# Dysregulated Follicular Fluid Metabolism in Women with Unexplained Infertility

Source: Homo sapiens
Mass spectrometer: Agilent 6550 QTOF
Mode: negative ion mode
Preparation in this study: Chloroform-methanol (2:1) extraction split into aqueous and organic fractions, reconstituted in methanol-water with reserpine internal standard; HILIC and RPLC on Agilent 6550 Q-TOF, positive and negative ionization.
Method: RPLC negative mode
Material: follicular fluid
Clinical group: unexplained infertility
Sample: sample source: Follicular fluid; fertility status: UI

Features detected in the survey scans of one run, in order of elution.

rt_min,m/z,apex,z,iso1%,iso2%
17.57,265.8495,4.1e2,-,-,-
17.59,130.9241,3.0e3,-,-,-
17.59,114.9536,1.0e3,-,-,-
17.59,200.9627,6.8e2,-,-,-
17.59,222.9231,5.8e2,-,-,-
17.59,235.9331,5.4e2,-,-,-
17.60,154.9577,1.6e3,-,-,-
17.60,182.9536,1.1e3,-,-,-
17.60,332.9140,6.5e2,-,-,-
17.60,176.9603,5.1e2,-,-,-
17.60,278.9406,4.6e2,-,-,-
17.60,310.9109,4.2e2,-,-,-
17.60,196.9840,3.9e2,-,-,-
17.60,258.8183,3.8e2,-,-,-
17.60,268.8563,3.6e2,-,-,-
17.64,144.9454,1.6e3,-,-,-
17.64,152.9775,1.2e3,-,-,-
17.64,268.9126,1.1e3,-,-,-
17.64,296.9042,4.6e2,-,-,-
17.64,170.8806,3.8e2,-,-,-
17.65,220.9259,1.9e3,-,-,-
17.65,190.9354,4.9e2,-,-,-
17.65,272.8720,4.9e2,-,-,-
17.65,312.9099,3.7e2,-,-,-
17.65,266.8543,3.6e2,-,-,-
17.67,194.9274,2.5e3,-,-,-
17.67,208.9012,2.0e3,-,-,-
17.67,114.9292,4.6e2,-,-,-
17.69,252.9415,1.5e3,-,-,-
17.69,272.9045,1.0e3,-,-,-
17.69,216.9201,8.8e2,-,-,-
17.69,312.8802,8.2e2,-,-,-
17.69,188.9813,7.2e2,-,-,-
17.69,135.8943,3.3e2,-,-,-
17.70,232.9301,9.5e2,-,-,-
17.70,178.9556,7.3e2,-,-,-
17.70,157.9545,5.5e2,-,-,-
17.70,230.9860,5.4e2,-,-,-
17.70,230.9562,4.4e2,-,-,-
17.70,138.9665,2.8e2,-,-,-
17.72,236.9287,6.1e2,-,-,-
17.72,280.9367,6.0e2,-,-,-
17.72,252.8866,5.5e2,-,-,-
17.72,288.8731,3.2e2,-,-,-
17.74,270.9075,2.3e3,-,-,-
17.74,202.9594,8.9e2,-,-,-
17.74,214.9248,7.1e2,-,-,-
17.74,181.8368,4.8e2,-,-,-
17.74,202.8283,3.2e2,-,-,-
17.74,215.0075,2.9e2,-,-,-
17.74,226.9942,2.8e2,-,-,-
17.75,193.9307,4.4e2,-,-,-
17.75,216.9895,3.4e2,-,-,-
17.75,146.0230,3.2e2,-,-,-
17.77,234.9308,3.2e3,-,-,-
17.79,258.8199,4.7e2,-,-,-
17.79,177.8443,4.5e2,-,-,-
17.80,250.8978,6.4e2,-,-,-
17.80,194.9878,5.2e2,-,-,-
17.80,260.7850,4.5e2,-,-,-
17.84,407.9009,4.8e2,-,-,-
17.85,176.9132,1.2e3,-,-,-
17.85,220.9864,7.7e2,-,-,-
17.85,192.9867,5.9e2,-,-,-
17.85,228.8419,5.8e2,-,-,-
17.85,266.7979,4.7e2,-,-,-
17.85,176.9601,4.1e2,-,-,-
17.87,230.9884,5.6e2,-,-,-
17.89,188.9806,8.5e2,-,-,-
17.90,236.9106,1.0e3,-,-,-
17.90,314.8744,5.9e2,-,-,-
17.90,222.8428,5.5e2,-,-,-
17.90,284.9997,4.9e2,-,-,-
17.90,202.8282,4.8e2,-,-,-
17.90,238.9776,4.6e2,-,-,-
17.90,140.9157,4.4e2,-,-,-
17.90,242.9875,3.9e2,-,-,-
17.94,217.8491,6.5e2,-,-,-
17.94,194.8846,5.6e2,-,-,-
17.94,168.9903,5.4e2,-,-,-
17.94,230.8385,4.2e2,-,-,-
17.95,218.9869,4.8e2,-,-,-
17.95,310.8794,4.3e2,-,-,-
17.95,408.8973,4.2e2,-,-,-
17.97,172.8790,8.5e2,-,-,-
17.97,214.9214,6.1e2,-,-,-
17.97,206.8568,2.7e2,-,-,-
17.99,258.8176,5.3e2,-,-,-
18.00,302.9888,4.7e2,-,-,-
18.04,170.8821,1.5e3,-,-,-
18.04,264.7803,6.5e2,-,-,-
18.04,194.9880,3.4e2,-,-,-
18.05,178.9912,3.5e2,-,-,-
18.07,180.9850,7.3e2,-,-,-
18.07,141.8675,6.3e2,-,-,-
18.07,194.8823,4.3e2,-,-,-
18.09,256.8215,5.0e2,-,-,-
18.09,186.8726,4.8e2,-,-,-
18.09,224.9952,4.2e2,-,-,-
18.10,272.9053,6.8e2,-,-,-
